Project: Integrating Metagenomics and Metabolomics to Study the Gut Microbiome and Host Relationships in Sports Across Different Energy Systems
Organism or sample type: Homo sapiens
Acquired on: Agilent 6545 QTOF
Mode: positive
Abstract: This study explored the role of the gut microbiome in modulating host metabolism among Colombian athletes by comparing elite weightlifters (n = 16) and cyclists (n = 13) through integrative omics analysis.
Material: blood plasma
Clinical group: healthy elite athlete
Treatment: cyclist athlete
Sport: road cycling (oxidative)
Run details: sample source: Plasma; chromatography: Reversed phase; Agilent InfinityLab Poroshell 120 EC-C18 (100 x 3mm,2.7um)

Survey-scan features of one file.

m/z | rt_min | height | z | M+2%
706.586 | 15.40 | 1.1e4 | - | -
701.561 | 15.48 | 3.4e5 | 1 | -
758.685 | 15.49 | 2.2e4 | - | -
723.542 | 15.49 | 2.1e4 | 1 | -
820.586 | 15.49 | 1.0e4 | - | -
371.102 | 15.51 | 1.7e4 | - | -
184.074 | 15.54 | 5.3e4 | - | -
806.632 | 15.56 | 4.9e4 | - | -
371.102 | 15.61 | 3.1e4 | 1 | 23
223.064 | 15.61 | 1.2e4 | - | -
355.071 | 15.61 | 1.1e4 | 1 | -
806.572 | 15.63 | 4.9e5 | 1 | -
469.390 | 15.82 | 4.0e4 | 1 | -
433.369 | 15.82 | 1.2e4 | - | -
521.421 | 15.87 | 3.4e4 | 1 | 7
384.348 | 15.87 | 1.2e4 | 1 | -
780.554 | 15.91 | 6.2e5 | - | -
828.553 | 15.91 | 7.2e4 | 1 | -
766.536 | 15.91 | 1.0e4 | - | -
844.527 | 15.91 | 9.7e3 | - | -
801.554 | 15.92 | 7.1e4 | 1 | 16
219.175 | 15.92 | 2.5e4 | 1 | -
796.619 | 15.92 | 1.6e4 | 1 | -
796.585 | 15.92 | 1.6e4 | - | -
338.343 | 15.94 | 4.9e5 | 1 | 3
406.330 | 15.94 | 5.0e4 | 1 | 5
321.316 | 15.94 | 1.5e4 | 1 | -
339.381 | 15.94 | 1.2e4 | - | -
563.429 | 15.99 | 1.5e4 | 1 | 15
696.652 | 15.99 | 1.0e4 | - | -
281.248 | 16.01 | 1.4e4 | - | -
469.390 | 16.09 | 1.4e4 | 1 | -
784.646 | 16.10 | 4.4e4 | - | -
577.484 | 16.10 | 1.1e4 | 1 | -
759.577 | 16.12 | 1.3e6 | - | -
780.554 | 16.12 | 6.5e5 | 1 | -
796.527 | 16.12 | 6.6e4 | 1 | 20
832.586 | 16.12 | 5.4e4 | 1 | -
744.556 | 16.12 | 3.3e4 | 1 | -
792.591 | 16.12 | 2.9e4 | 1 | -
796.620 | 16.12 | 1.8e4 | - | -
796.585 | 16.12 | 1.8e4 | 1 | -
758.577 | 16.14 | 1.5e6 | - | -
758.675 | 16.14 | 2.0e5 | - | -
810.602 | 16.14 | 1.7e5 | 1 | -
727.575 | 16.14 | 9.3e3 | - | -
772.588 | 16.15 | 2.2e4 | - | -
812.670 | 16.20 | 1.4e4 | - | -
563.429 | 16.24 | 1.4e4 | 1 | -
310.311 | 16.25 | 3.4e4 | 1 | -
281.248 | 16.25 | 1.8e4 | - | -
623.453 | 16.25 | 1.2e4 | 2 | -
758.671 | 16.27 | 1.9e5 | - | -
811.667 | 16.27 | 2.2e4 | - | -
518.369 | 16.27 | 1.8e4 | 1 | -
381.300 | 16.27 | 1.0e4 | - | -
746.604 | 16.27 | 1.0e4 | - | -
730.540 | 16.29 | 3.3e4 | - | -
813.683 | 16.29 | 1.3e4 | - | -
601.440 | 16.30 | 2.0e4 | 2 | -
796.606 | 16.30 | 1.5e4 | - | -
575.467 | 16.32 | 1.0e4 | 1 | -
772.619 | 16.34 | 9.8e3 | - | -
579.427 | 16.35 | 2.2e4 | 2 | -
557.414 | 16.40 | 1.9e4 | 2 | -
535.400 | 16.43 | 1.6e4 | 2 | -
731.543 | 16.43 | 1.5e4 | - | -
494.567 | 16.43 | 1.3e4 | 1 | -
746.570 | 16.47 | 1.6e4 | - | -
513.388 | 16.48 | 9.8e3 | 2 | -
640.589 | 16.50 | 4.3e4 | 1 | 10
647.514 | 16.50 | 3.1e4 | 1 | 13
336.327 | 16.50 | 2.0e4 | 1 | -
406.330 | 16.53 | 1.5e4 | - | -
577.484 | 16.53 | 1.1e4 | - | -
341.306 | 16.53 | 9.4e3 | - | -
806.631 | 16.55 | 4.3e4 | - | -
666.604 | 16.55 | 1.3e4 | 1 | -
340.358 | 16.55 | 1.1e4 | 1 | -
760.584 | 16.57 | 5.7e5 | 1 | -
813.620 | 16.57 | 2.4e4 | - | -
836.615 | 16.57 | 1.3e4 | - | -
610.578 | 16.57 | 1.3e4 | 1 | -
531.409 | 16.60 | 2.3e4 | 1 | 14
484.343 | 16.60 | 1.2e4 | 1 | -
416.353 | 16.62 | 1.6e4 | 1 | -
832.634 | 16.67 | 1.2e4 | 1 | -
763.595 | 16.67 | 9.4e3 | - | -
366.374 | 16.68 | 1.6e4 | 1 | -
628.196 | 16.72 | 3.5e4 | 1 | 47
371.102 | 16.72 | 2.4e4 | 1 | 23
304.301 | 16.72 | 2.0e4 | - | -
270.316 | 16.72 | 1.3e4 | - | -
355.070 | 16.72 | 1.2e4 | 1 | -
223.064 | 16.72 | 1.1e4 | - | -
729.592 | 16.73 | 5.6e4 | 1 | -
745.593 | 16.76 | 9.8e3 | - | -
595.495 | 16.78 | 1.7e4 | - | -
568.429 | 16.81 | 7.6e4 | 1 | 10
700.559 | 16.81 | 1.2e4 | - | -
656.532 | 16.85 | 1.3e4 | 1 | -
681.485 | 16.86 | 1.5e4 | 1 | -
850.252 | 16.88 | 5.9e4 | 1 | 66
663.456 | 16.90 | 2.3e5 | 1 | 11
785.650 | 16.90 | 2.7e4 | - | -
612.507 | 16.90 | 1.6e4 | 1 | -
708.513 | 16.90 | 1.2e4 | 1 | -
814.627 | 16.90 | 1.1e4 | 1 | 25
764.541 | 16.91 | 1.8e4 | 1 | -
680.482 | 16.93 | 3.0e4 | - | -
770.603 | 16.93 | 2.2e4 | 1 | -
568.480 | 16.93 | 1.9e4 | 1 | -
802.538 | 16.93 | 1.1e4 | - | -
685.437 | 16.95 | 1.0e4 | - | -
524.453 | 16.96 | 2.0e4 | 1 | -
401.342 | 16.96 | 1.8e4 | 1 | -
366.374 | 16.96 | 1.3e4 | - | -
480.427 | 16.98 | 1.7e4 | 1 | -
522.599 | 17.00 | 2.0e4 | 1 | -
615.461 | 17.00 | 1.7e4 | 1 | -
575.468 | 17.00 | 1.5e4 | 1 | -
593.478 | 17.00 | 1.4e4 | 1 | -
419.374 | 17.00 | 1.3e4 | 1 | -
332.332 | 17.00 | 1.2e4 | - | -
547.436 | 17.00 | 9.4e3 | - | -
784.647 | 17.01 | 4.3e4 | - | -
682.547 | 17.01 | 9.7e3 | 1 | -
375.348 | 17.01 | 9.4e3 | - | -
673.530 | 17.03 | 3.0e4 | 1 | 15
858.497 | 17.03 | 1.0e4 | - | -
520.437 | 17.05 | 6.7e4 | 1 | -
610.185 | 17.05 | 6.4e4 | 1 | 41
566.413 | 17.06 | 4.2e4 | 1 | -
638.521 | 17.06 | 1.3e4 | 1 | -
595.495 | 17.08 | 4.1e4 | 1 | 10
577.484 | 17.08 | 3.4e4 | 1 | 15
594.495 | 17.09 | 1.5e4 | - | -
279.232 | 17.09 | 1.1e4 | - | -
584.265 | 17.11 | 5.8e5 | - | -
585.270 | 17.11 | 4.7e5 | 1 | 5
299.140 | 17.11 | 4.0e5 | 1 | 3
581.240 | 17.11 | 8.7e4 | 1 | -
283.108 | 17.11 | 8.3e4 | 1 | -
668.621 | 17.11 | 6.4e4 | 1 | 12
583.254 | 17.11 | 4.5e4 | - | -
1042.688 | 17.11 | 3.5e4 | 1 | 42
286.132 | 17.11 | 3.1e4 | 1 | -
607.254 | 17.11 | 2.4e4 | 1 | -
603.223 | 17.11 | 2.1e4 | 1 | -
295.108 | 17.11 | 1.3e4 | - | -
241.097 | 17.11 | 1.2e4 | - | -
1068.702 | 17.11 | 9.8e3 | 1 | -
550.469 | 17.13 | 1.2e4 | 1 | -
298.348 | 17.14 | 2.5e4 | - | -
506.442 | 17.14 | 1.3e4 | 1 | -
352.358 | 17.16 | 1.1e4 | 1 | -
780.555 | 17.18 | 4.1e5 | 1 | -
766.576 | 17.18 | 8.3e4 | - | -
756.556 | 17.18 | 6.6e4 | 1 | -
796.527 | 17.18 | 2.5e4 | - | -
828.553 | 17.18 | 2.3e4 | 1 | -
802.537 | 17.18 | 1.7e4 | 1 | -
788.560 | 17.18 | 1.6e4 | 1 | -
818.607 | 17.18 | 1.5e4 | - | -
694.636 | 17.18 | 1.1e4 | 1 | -
798.538 | 17.18 | 1.0e4 | - | -
768.591 | 17.19 | 8.6e4 | 1 | -
638.610 | 17.19 | 2.1e4 | 1 | -
575.468 | 17.19 | 1.3e4 | 1 | -
519.403 | 17.21 | 2.2e4 | - | -
121.051 | 17.23 | 2.2e4 | 1 | -
617.476 | 17.24 | 5.8e4 | 1 | -
832.241 | 17.24 | 2.4e4 | 1 | -
689.561 | 17.26 | 3.8e4 | 1 | 13
880.478 | 17.28 | 2.8e4 | - | -
834.240 | 17.33 | 1.8e4 | 1 | -
776.233 | 17.33 | 1.5e4 | 1 | 51
854.573 | 17.33 | 1.0e4 | 1 | -
121.029 | 17.34 | 2.3e4 | - | -
881.481 | 17.34 | 1.7e4 | - | -
149.024 | 17.36 | 2.6e5 | 1 | 1
568.429 | 17.36 | 2.2e4 | 1 | -
391.285 | 17.36 | 2.2e4 | 1 | -
413.267 | 17.36 | 2.0e4 | 1 | -
167.034 | 17.36 | 1.1e4 | - | -
758.655 | 17.38 | 1.0e5 | - | -
619.491 | 17.39 | 1.4e4 | 1 | -
473.319 | 17.41 | 1.7e4 | - | -
882.491 | 17.41 | 1.1e4 | - | -
767.580 | 17.42 | 4.2e4 | - | -
547.521 | 17.42 | 1.6e4 | 1 | 13
906.492 | 17.42 | 9.4e3 | - | -
778.539 | 17.44 | 1.4e4 | - | -
312.327 | 17.44 | 9.3e3 | - | -
784.648 | 17.46 | 5.6e4 | - | -
782.640 | 17.47 | 8.0e4 | - | -
905.481 | 17.47 | 1.0e4 | - | -
128.107 | 17.52 | 1.9e4 | - | -
254.248 | 17.52 | 1.4e4 | - | -
156.139 | 17.52 | 1.3e4 | - | -
338.345 | 17.54 | 1.5e6 | - | -
339.346 | 17.54 | 6.6e5 | 1 | 1
675.679 | 17.54 | 2.3e5 | 1 | 10
321.316 | 17.54 | 8.5e4 | 1 | 3
303.305 | 17.54 | 2.0e4 | - | -
240.233 | 17.54 | 1.7e4 | - | -
198.186 | 17.54 | 1.6e4 | - | -
226.217 | 17.54 | 1.6e4 | - | -
114.091 | 17.54 | 1.6e4 | - | -
282.280 | 17.54 | 1.5e4 | - | -
212.201 | 17.54 | 1.5e4 | - | -
170.154 | 17.54 | 1.4e4 | - | -
268.264 | 17.54 | 1.4e4 | - | -
184.170 | 17.54 | 1.4e4 | - | -
142.122 | 17.54 | 1.3e4 | - | -
296.296 | 17.54 | 1.2e4 | - | -
109.101 | 17.54 | 1.0e4 | - | -
97.101 | 17.54 | 9.6e3 | - | -
904.479 | 17.61 | 1.5e4 | - | -
760.645 | 17.64 | 5.1e4 | - | -
459.303 | 17.64 | 4.9e4 | 1 | 5
476.329 | 17.64 | 1.1e4 | 1 | -
787.606 | 17.69 | 1.9e5 | 1 | 10
786.661 | 17.69 | 5.1e4 | - | -
785.590 | 17.71 | 2.5e5 | - | -
536.166 | 17.72 | 1.5e5 | 1 | 36
519.139 | 17.72 | 3.1e4 | 1 | 37
281.052 | 17.72 | 2.3e4 | 1 | 17
702.214 | 17.72 | 1.4e4 | 1 | 36
415.037 | 17.72 | 1.3e4 | 1 | 25
503.108 | 17.74 | 2.8e4 | 1 | 36
782.688 | 17.74 | 1.3e4 | - | -
706.540 | 17.74 | 9.8e3 | - | -
786.602 | 17.76 | 4.3e5 | - | -
796.615 | 17.76 | 2.2e4 | 1 | -
782.574 | 17.77 | 1.3e6 | 1 | -
784.650 | 17.77 | 6.4e4 | 1 | -
742.576 | 17.77 | 2.9e4 | 1 | -
820.527 | 17.77 | 2.3e4 | 1 | -
790.575 | 17.77 | 1.8e4 | 1 | -
822.538 | 17.77 | 1.1e4 | - | -
773.591 | 17.77 | 1.1e4 | 1 | -
804.554 | 17.79 | 1.5e5 | 1 | -
830.568 | 17.79 | 1.5e4 | 1 | -
783.640 | 17.80 | 7.4e4 | - | -
744.589 | 17.80 | 2.0e4 | - | -
808.587 | 17.82 | 1.8e5 | 1 | -
794.607 | 17.82 | 6.0e4 | 1 | -
619.492 | 17.82 | 1.1e4 | 1 | -
85.941 | 17.89 | 1.3e4 | - | -
369.352 | 17.89 | 1.3e4 | 1 | -
637.469 | 17.89 | 1.0e4 | 2 | -
445.120 | 17.89 | 9.5e3 | 1 | 24
98.961 | 17.90 | 5.8e4 | 1 | 44
702.214 | 17.90 | 2.1e4 | 1 | 55
57.935 | 17.90 | 1.5e4 | - | -
884.497 | 17.92 | 1.3e4 | 1 | 62
860.498 | 17.94 | 1.1e4 | 1 | 61
615.456 | 17.95 | 1.3e4 | 2 | -
75.946 | 17.97 | 3.3e4 | - | -
77.941 | 18.00 | 1.4e4 | - | -
116.972 | 18.05 | 9.4e3 | - | -
593.442 | 18.05 | 9.4e3 | 2 | -
478.330 | 18.09 | 1.5e4 | 1 | -
408.787 | 18.89 | 9.4e3 | 1 | -
453.784 | 18.98 | 1.9e4 | - | -
71.930 | 19.04 | 4.1e4 | - | -
89.940 | 19.29 | 1.7e4 | - | -
87.924 | 19.36 | 9.4e3 | - | -
81.938 | 19.47 | 3.9e4 | 1 | -
90.948 | 19.49 | 6.7e4 | - | -
88.932 | 19.49 | 4.8e4 | - | -
105.935 | 19.49 | 3.1e4 | - | -
70.942 | 19.50 | 1.8e4 | - | -
113.964 | 19.50 | 1.8e4 | - | -
190.872 | 19.50 | 1.3e4 | 1 | -
99.948 | 19.52 | 1.2e5 | - | -
73.945 | 19.52 | 4.3e4 | - | -
246.862 | 19.54 | 1.3e4 | 1 | -
55.935 | 19.55 | 2.0e4 | 1 | -
72.937 | 19.57 | 2.6e5 | - | -
106.942 | 19.59 | 1.4e4 | - | -
